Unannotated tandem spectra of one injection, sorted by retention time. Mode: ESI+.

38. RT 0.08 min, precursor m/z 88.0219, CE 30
70.066 ... 100
72.999 ... 7
58.066 ... 3
56.051 ... 3
69.071 ... 3

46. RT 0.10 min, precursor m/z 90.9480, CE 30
72.082 ... 100
72.938 ... 27
70.066 ... 11
55.935 ... 6
60.046 ... 6
73.085 ... 6
59.031 ... 4
65.039 ... 4
63.951 ... 3

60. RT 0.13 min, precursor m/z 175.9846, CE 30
88.022 ... 100
130.032 ... 82
114.957 ... 15
117.980 ... 13
115.964 ... 7
116.973 ... 6
131.036 ... 6
132.967 ... 5
161.009 ... 4
86.007 ... 3
89.026 ... 3
161.971 ... 3
77.006 ... 2
95.017 ... 2
62.991 ... 2
133.975 ... 2

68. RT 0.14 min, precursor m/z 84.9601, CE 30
56.050 ... 100
84.960 ... 32
56.966 ... 9
71.952 ... 8
68.025 ... 5
67.055 ... 3
71.065 ... 3

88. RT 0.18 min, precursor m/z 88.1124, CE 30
70.066 ... 100
72.999 ... 9
56.051 ... 4
72.045 ... 3
58.066 ... 3
69.071 ... 2

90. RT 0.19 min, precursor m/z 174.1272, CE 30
88.022 ... 100
130.033 ... 94
174.129 ... 63
159.013 ... 45
113.964 ... 26
160.014 ... 14
72.938 ... 13
141.958 ... 12
161.011 ... 7
90.948 ... 6
116.967 ... 6
131.974 ... 5
130.983 ... 4
132.082 ... 3
128.951 ... 3
156.997 ... 3
97.970 ... 3
95.017 ... 3

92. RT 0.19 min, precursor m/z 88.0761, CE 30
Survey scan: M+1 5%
88.076 ... 100
70.066 ... 26
72.999 ... 2
56.051 ... 1
69.071 ... 1
58.066 ... 1
72.045 ... 1

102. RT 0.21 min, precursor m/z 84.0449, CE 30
84.045 ... 100
56.050 ... 20
55.055 ... 2
71.953 ... 1
57.034 ... 1

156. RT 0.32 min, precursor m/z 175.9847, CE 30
88.022 ... 100
130.033 ... 84
114.957 ... 13
117.980 ... 10
115.964 ... 6
132.967 ... 5
131.036 ... 4
116.973 ... 4
161.971 ... 4
161.010 ... 3
89.025 ... 2
86.007 ... 2
137.063 ... 2
95.017 ... 2
62.991 ... 2

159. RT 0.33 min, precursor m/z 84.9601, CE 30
56.051 ... 100
84.960 ... 35
71.953 ... 12
56.965 ... 10
68.025 ... 4
67.055 ... 3
53.003 ... 3

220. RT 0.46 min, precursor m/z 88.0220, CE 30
70.066 ... 100
72.999 ... 7
56.051 ... 3
69.071 ... 3
58.066 ... 2
60.046 ... 2

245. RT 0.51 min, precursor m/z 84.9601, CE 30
56.050 ... 100
84.960 ... 38
71.952 ... 10
56.966 ... 10
68.025 ... 5
67.055 ... 5

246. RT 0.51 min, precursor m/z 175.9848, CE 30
88.022 ... 100
130.032 ... 84
114.957 ... 11
117.980 ... 9
115.964 ... 7
131.036 ... 5
116.973 ... 5
132.967 ... 5
86.007 ... 4
89.025 ... 4
161.011 ... 3
161.971 ... 3
143.961 ... 2
90.018 ... 2

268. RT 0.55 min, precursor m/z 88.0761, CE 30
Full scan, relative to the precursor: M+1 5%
88.076 ... 100
70.066 ... 27
72.999 ... 2
58.066 ... 1
56.050 ... 1
60.046 ... 1

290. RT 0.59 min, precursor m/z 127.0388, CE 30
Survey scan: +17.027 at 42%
127.039 ... 100
109.029 ... 23
82.066 ... 19
100.076 ... 10
83.087 ... 10
81.071 ... 9
84.081 ... 8
72.895 ... 8
87.931 ... 7
55.026 ... 7
104.121 ... 6
111.114 ... 6
112.961 ... 6

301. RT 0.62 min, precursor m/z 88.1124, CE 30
70.066 ... 100
72.999 ... 8
72.045 ... 4
56.050 ... 3
71.069 ... 3
58.066 ... 2

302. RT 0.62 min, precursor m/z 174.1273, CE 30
88.022 ... 100
130.033 ... 86
174.129 ... 61
159.013 ... 40
113.964 ... 22
72.938 ... 11
160.014 ... 11
141.959 ... 9
161.008 ... 7
90.948 ... 6
131.973 ... 5
130.981 ... 4
144.998 ... 4
132.080 ... 3
98.984 ... 3
116.967 ... 3
89.941 ... 3
156.997 ... 3

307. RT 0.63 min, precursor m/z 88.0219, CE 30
70.066 ... 100
72.999 ... 8
56.050 ... 3
68.050 ... 3
71.013 ... 3
69.071 ... 3
58.066 ... 3

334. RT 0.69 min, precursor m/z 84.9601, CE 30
56.051 ... 100
84.960 ... 36
71.953 ... 11
57.034 ... 8
67.055 ... 3

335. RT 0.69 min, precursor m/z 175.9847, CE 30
88.022 ... 100
130.032 ... 84
114.957 ... 12
117.980 ... 9
115.964 ... 7
131.036 ... 6
116.973 ... 5
132.967 ... 4
89.026 ... 4
161.970 ... 3
86.007 ... 3
161.009 ... 2
95.017 ... 2
77.006 ... 2

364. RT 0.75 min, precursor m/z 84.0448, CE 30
84.045 ... 100
56.050 ... 20
69.888 ... 2
55.055 ... 2
71.953 ... 1
56.965 ... 1

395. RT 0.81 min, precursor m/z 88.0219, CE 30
70.066 ... 100
72.999 ... 6
69.071 ... 4
56.051 ... 3
58.066 ... 2

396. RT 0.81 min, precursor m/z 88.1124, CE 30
70.066 ... 100
72.999 ... 9
72.045 ... 3
56.050 ... 3
58.066 ... 3
68.050 ... 2
71.069 ... 2

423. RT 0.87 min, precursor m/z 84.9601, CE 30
56.050 ... 100
84.960 ... 35
71.953 ... 11
56.965 ... 10
67.055 ... 4
68.025 ... 3

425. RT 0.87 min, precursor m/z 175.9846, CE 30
88.022 ... 100
130.032 ... 88
114.957 ... 11
117.980 ... 10
115.964 ... 6
131.036 ... 5
132.967 ... 5
116.973 ... 4
161.009 ... 3
89.026 ... 3
86.007 ... 3
95.017 ... 3
90.018 ... 2
161.971 ... 2
62.991 ... 2

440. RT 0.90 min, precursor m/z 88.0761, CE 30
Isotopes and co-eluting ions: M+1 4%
88.076 ... 100
70.066 ... 27
72.999 ... 2
56.051 ... 1
69.071 ... 1
68.050 ... 1

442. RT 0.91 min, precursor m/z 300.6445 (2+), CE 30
263.146 ... 100
176.091 ... 60
425.200 ... 53
86.061 ... 41
407.191 ... 39
74.061 ... 23
158.081 ... 17
246.121 ... 12
98.061 ... 12
264.150 ... 10
110.061 ... 10
426.200 ... 8
408.192 ... 8
221.124 ... 7
140.070 ... 6
85.029 ... 5
177.095 ... 5
390.162 ... 4

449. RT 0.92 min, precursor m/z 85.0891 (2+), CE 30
71.074 ... 100
57.058 ... 85
56.050 ... 43
70.066 ... 39
112.113 ... 30
55.055 ... 16
58.066 ... 12
71.575 ... 7
57.560 ... 6
71.953 ... 5
72.082 ... 4
67.055 ... 4
83.086 ... 3
113.116 ... 2
71.754 ... 2

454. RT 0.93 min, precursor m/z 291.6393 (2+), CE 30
407.190 ... 100
263.146 ... 62
176.091 ... 48
86.060 ... 41
74.061 ... 25
256.134 ... 16
408.190 ... 16
246.120 ... 15
158.081 ... 13
98.060 ... 13
390.160 ... 12
110.061 ... 11
365.167 ... 9
69.542 ... 9
221.126 ... 6
264.149 ... 6
85.030 ... 6
140.072 ... 6

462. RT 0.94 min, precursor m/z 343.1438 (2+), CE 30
263.146 ... 100
176.091 ... 47
86.061 ... 26
74.061 ... 16
510.197 ... 13
158.081 ... 10
291.141 ... 9
264.149 ... 9
98.061 ... 9
246.120 ... 9
321.153 ... 8
466.207 ... 7
110.061 ... 6
140.072 ... 5
221.123 ... 4
432.221 ... 3
177.095 ... 3
85.030 ... 3

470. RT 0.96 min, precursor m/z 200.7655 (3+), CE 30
263.146 ... 100
176.091 ... 57
99.044 ... 28
246.120 ... 22
86.061 ... 18
218.984 ... 17
221.125 ... 12
264.147 ... 11
158.081 ... 11
85.029 ... 10
74.061 ... 10
114.055 ... 10
101.024 ... 8
132.077 ... 8
83.014 ... 7
71.050 ... 7
110.061 ... 6
98.061 ... 6

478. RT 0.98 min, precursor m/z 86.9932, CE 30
86.993 ... 100
68.983 ... 86
70.066 ... 20
72.999 ... 4
58.066 ... 3

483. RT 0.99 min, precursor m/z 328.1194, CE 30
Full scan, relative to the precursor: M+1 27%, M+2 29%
214.139 ... 100
98.984 ... 15
215.141 ... 9
218.983 ... 3

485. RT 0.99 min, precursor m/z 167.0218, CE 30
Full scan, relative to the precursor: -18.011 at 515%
84.960 ... 100
121.016 ... 21
134.995 ... 14
120.020 ... 12
102.971 ... 11
105.964 ... 10
149.962 ... 10
148.976 ... 9
133.999 ... 9
153.005 ... 8
130.966 ... 8
106.964 ... 8
116.986 ... 7
152.010 ... 5
139.027 ... 4
123.946 ... 4
88.991 ... 4
102.010 ... 3

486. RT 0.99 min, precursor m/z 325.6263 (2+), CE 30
263.145 ... 100
371.151 ... 48
74.061 ... 43
176.091 ... 42
172.181 ... 31
179.587 ... 29
303.129 ... 27
98.061 ... 25
186.080 ... 21
254.118 ... 20
129.138 ... 19
308.166 ... 18
158.081 ... 17
206.079 ... 17
173.072 ... 16
251.106 ... 15
333.150 ... 15
182.066 ... 15

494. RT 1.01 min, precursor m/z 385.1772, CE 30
271.197 ... 100
272.199 ... 16
357.880 ... 5
374.944 ... 4
385.174 ... 3
70.898 ... 3
358.890 ... 2
260.961 ... 2
375.944 ... 2

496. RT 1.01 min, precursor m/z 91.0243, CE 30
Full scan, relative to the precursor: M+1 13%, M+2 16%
72.082 ... 100
73.085 ... 41
72.938 ... 22
70.999 ... 11
70.066 ... 7
55.935 ... 6
77.009 ... 5
89.009 ... 5
58.999 ... 5

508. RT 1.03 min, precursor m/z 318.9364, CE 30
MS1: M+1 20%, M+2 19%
90.978 ... 100
204.958 ... 9

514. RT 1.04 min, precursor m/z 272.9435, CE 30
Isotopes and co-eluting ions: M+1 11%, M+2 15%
90.978 ... 100
204.958 ... 4

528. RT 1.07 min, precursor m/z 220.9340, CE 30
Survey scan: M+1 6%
90.978 ... 100
202.971 ... 2

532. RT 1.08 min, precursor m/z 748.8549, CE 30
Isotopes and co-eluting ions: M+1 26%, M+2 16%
226.952 ... 100
272.946 ... 72
158.963 ... 49
90.977 ... 43
204.958 ... 9
340.931 ... 9
273.945 ... 8
227.955 ... 3
408.916 ... 2

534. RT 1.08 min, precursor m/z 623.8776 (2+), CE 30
226.952 ... 100
158.963 ... 44
90.977 ... 44
272.946 ... 23
408.919 ... 10
362.928 ... 9
340.932 ... 6
526.846 ... 4
458.859 ... 4
322.886 ... 3
273.945 ... 3
204.958 ... 3
227.954 ... 3
294.939 ... 3
106.950 ... 2
430.914 ... 2
216.921 ... 2
390.873 ... 2

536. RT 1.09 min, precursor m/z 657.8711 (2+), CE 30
226.952 ... 100
90.977 ... 51
158.963 ... 47
272.946 ... 29
526.846 ... 29
458.858 ... 22
316.869 ... 19
322.886 ... 18
384.861 ... 17
338.864 ... 17
418.820 ... 14
452.819 ... 13
594.840 ... 12
362.929 ... 11
390.872 ... 11
408.918 ... 10
106.951 ... 9
340.932 ... 8

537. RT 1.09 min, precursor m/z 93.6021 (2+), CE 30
71.074 ... 100
57.058 ... 63
112.113 ... 36
72.082 ... 31
58.066 ... 22
84.081 ... 16
85.089 ... 14
70.066 ... 10
71.575 ... 6
70.459 ... 6
57.560 ... 3
55.055 ... 3
56.050 ... 3

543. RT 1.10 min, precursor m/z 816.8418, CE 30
90.978 ... 100
226.952 ... 87
158.963 ... 61
476.781 ... 58
272.945 ... 43
544.772 ... 26
80.948 ... 22
634.713 ... 21
510.776 ... 17
486.809 ... 16
481.796 ... 14
554.731 ... 13
322.886 ... 12
106.951 ... 11
514.750 ... 10
96.922 ... 9
82.945 ... 8
408.792 ... 7

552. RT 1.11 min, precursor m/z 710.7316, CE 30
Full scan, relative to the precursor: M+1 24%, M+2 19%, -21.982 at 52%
80.948 ... 100
470.797 ... 51
550.740 ... 47
96.922 ... 37
510.793 ... 32
312.857 ... 32
82.946 ... 30
528.758 ... 24
554.734 ... 23
112.896 ... 18
468.749 ... 18
408.793 ... 18
466.752 ... 17
90.978 ... 17
302.829 ... 16
492.774 ... 16
98.919 ... 13
304.828 ... 12

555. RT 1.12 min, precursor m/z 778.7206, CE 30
80.949 ... 100
96.922 ... 59
528.757 ... 37
82.946 ... 36
612.737 ... 33
302.828 ... 32
590.752 ... 27
304.827 ... 24
112.896 ... 24
530.754 ... 22
362.784 ... 22
98.920 ... 20
470.797 ... 20
360.787 ... 17
420.745 ... 16
478.703 ... 13
550.737 ... 12
446.771 ... 11

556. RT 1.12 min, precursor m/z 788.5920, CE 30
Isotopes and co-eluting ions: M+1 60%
80.949 ... 100
96.922 ... 49
82.945 ... 38
302.828 ... 23
112.896 ... 23
98.920 ... 18
304.827 ... 17
362.786 ... 15
114.894 ... 13
360.788 ... 12
420.744 ... 11
478.703 ... 9
460.748 ... 9
444.765 ... 8
216.924 ... 7
446.768 ... 7
244.873 ... 6
612.734 ... 6

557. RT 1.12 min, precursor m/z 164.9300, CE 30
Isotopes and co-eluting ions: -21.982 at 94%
164.930 ... 100
62.983 ... 10

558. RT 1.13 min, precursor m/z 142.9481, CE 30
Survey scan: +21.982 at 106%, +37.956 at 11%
142.948 ... 100
124.937 ... 100
72.897 ... 20
92.031 ... 15

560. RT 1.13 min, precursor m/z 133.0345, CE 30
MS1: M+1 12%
86.993 ... 100
72.479 ... 89
127.898 ... 77
125.510 ... 69
124.694 ... 66
96.404 ... 62

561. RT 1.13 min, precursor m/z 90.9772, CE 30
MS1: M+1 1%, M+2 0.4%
67.015 ... 100
67.467 ... 98
72.763 ... 97

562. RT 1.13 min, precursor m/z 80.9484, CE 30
80.949 ... 100
71.023 ... 3

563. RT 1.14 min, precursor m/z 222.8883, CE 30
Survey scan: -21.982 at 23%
164.930 ... 100
96.922 ... 9

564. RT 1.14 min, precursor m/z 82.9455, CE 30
82.945 ... 100
72.896 ... 2
53.673 ... 1
66.518 ... 1
50.190 ... 1
69.547 ... 1

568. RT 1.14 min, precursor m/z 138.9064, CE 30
80.948 ... 100
70.721 ... 14
83.308 ... 4
125.668 ... 3
58.911 ... 3

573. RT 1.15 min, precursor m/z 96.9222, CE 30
96.922 ... 100
71.735 ... 10
80.465 ... 5
50.392 ... 4
79.196 ... 4
52.704 ... 4

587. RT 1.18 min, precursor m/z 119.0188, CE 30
86.993 ... 100
68.983 ... 61
119.020 ... 56
74.061 ... 56
72.069 ... 55
105.004 ... 46
89.893 ... 43

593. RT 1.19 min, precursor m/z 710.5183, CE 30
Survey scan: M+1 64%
80.949 ... 100
96.922 ... 93
302.828 ... 88
304.827 ... 52
112.896 ... 41
98.920 ... 37
360.787 ... 35
82.945 ... 31
362.784 ... 30
114.894 ... 20
191.040 ... 20
320.798 ... 20
244.872 ... 19
272.796 ... 18
420.743 ... 16
418.745 ... 15
478.701 ... 13
256.821 ... 12

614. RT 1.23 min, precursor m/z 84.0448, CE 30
84.045 ... 100
56.050 ... 34
57.034 ... 1

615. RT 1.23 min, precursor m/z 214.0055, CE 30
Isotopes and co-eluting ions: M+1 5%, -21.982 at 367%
214.005 ... 100
96.922 ... 3
141.001 ... 2
98.919 ... 2
158.027 ... 2
195.996 ... 2
124.938 ... 1
62.983 ... 1
159.997 ... 1

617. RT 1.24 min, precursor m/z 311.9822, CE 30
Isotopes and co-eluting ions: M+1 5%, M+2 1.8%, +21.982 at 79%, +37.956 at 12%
164.930 ... 100
214.005 ... 20
191.040 ... 9
192.024 ... 8
80.949 ... 4

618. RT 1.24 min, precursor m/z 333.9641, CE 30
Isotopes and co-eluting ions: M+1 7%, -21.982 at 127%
214.005 ... 100
164.930 ... 66
333.965 ... 6
142.948 ... 5
315.955 ... 5
215.009 ... 4
180.904 ... 3
186.911 ... 2

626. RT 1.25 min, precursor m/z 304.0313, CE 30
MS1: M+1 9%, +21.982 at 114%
206.056 ... 100
146.982 ... 47
186.911 ... 10
142.948 ... 4
244.869 ... 3
246.868 ... 3
86.097 ... 3
184.058 ... 3
202.888 ... 3
207.059 ... 3
112.896 ... 2
286.088 ... 2
204.922 ... 2

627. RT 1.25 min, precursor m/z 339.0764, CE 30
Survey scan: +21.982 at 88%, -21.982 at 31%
192.023 ... 100
142.948 ... 99
164.930 ... 79
244.869 ... 38
180.904 ... 20
158.922 ... 18
221.017 ... 11
280.093 ... 10
191.040 ... 10
174.013 ... 8
186.911 ... 8
104.108 ... 8
222.889 ... 6
169.985 ... 6
164.030 ... 6
214.006 ... 5
174.997 ... 5
182.902 ... 4

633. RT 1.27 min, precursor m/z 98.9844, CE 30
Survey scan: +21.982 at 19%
98.984 ... 100
80.975 ... 3

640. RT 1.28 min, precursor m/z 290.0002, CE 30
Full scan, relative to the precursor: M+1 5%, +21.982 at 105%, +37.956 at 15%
192.024 ... 100
142.948 ... 67
169.985 ... 14
174.013 ... 11
191.040 ... 8
174.997 ... 6
124.937 ... 5
62.983 ... 5
229.979 ... 3
193.028 ... 3

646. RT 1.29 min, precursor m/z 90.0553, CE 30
72.082 ... 100
90.055 ... 69
70.066 ... 7
61.029 ... 7
85.971 ... 4

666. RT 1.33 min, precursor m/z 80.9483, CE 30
80.948 ... 100
53.039 ... 2
72.894 ... 1
61.034 ... 1
77.873 ... 1

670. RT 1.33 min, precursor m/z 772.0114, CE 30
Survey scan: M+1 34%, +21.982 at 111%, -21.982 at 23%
470.959 ... 100
358.929 ... 87
674.037 ... 85
562.003 ... 76
244.897 ... 27
447.979 ... 26
80.949 ... 16
350.995 ... 16
69.919 ... 16
318.933 ... 13
164.930 ... 12
675.037 ... 11
631.030 ... 11
328.020 ... 10
425.999 ... 10
256.821 ... 9
254.822 ... 8
471.959 ... 8

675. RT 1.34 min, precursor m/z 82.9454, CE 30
82.945 ... 100
56.051 ... 9
55.055 ... 7

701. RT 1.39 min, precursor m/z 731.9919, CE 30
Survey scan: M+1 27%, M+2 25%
492.939 ... 100
266.877 ... 51
631.032 ... 35
696.021 ... 34
368.010 ... 32
390.806 ... 28
470.959 ... 23
338.899 ... 23
449.927 ... 22
380.908 ... 20
164.929 ... 20
358.928 ... 17
469.962 ... 16
308.891 ... 12
447.978 ... 12
653.012 ... 12
674.034 ... 12
515.970 ... 11

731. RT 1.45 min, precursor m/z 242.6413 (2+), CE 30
88.040 ... 100
242.642 ... 91
185.128 ... 75
134.045 ... 59
153.613 ... 53
369.246 ... 46
351.238 ... 45
240.169 ... 41
306.216 ... 41
84.081 ... 31
196.108 ... 30
197.643 ... 26
334.215 ... 26
234.129 ... 20
116.034 ... 18
233.637 ... 15
185.631 ... 14
176.122 ... 13

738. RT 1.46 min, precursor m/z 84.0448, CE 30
84.045 ... 100
56.051 ... 22
55.055 ... 1
57.034 ... 1

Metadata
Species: Homo sapiens
Instrument: Agilent 6545 QTOF
Strain: MDA-MB-231
Genotype: control (empty vector)
Material: breast cancer cells
Extract: 80% methanol
Run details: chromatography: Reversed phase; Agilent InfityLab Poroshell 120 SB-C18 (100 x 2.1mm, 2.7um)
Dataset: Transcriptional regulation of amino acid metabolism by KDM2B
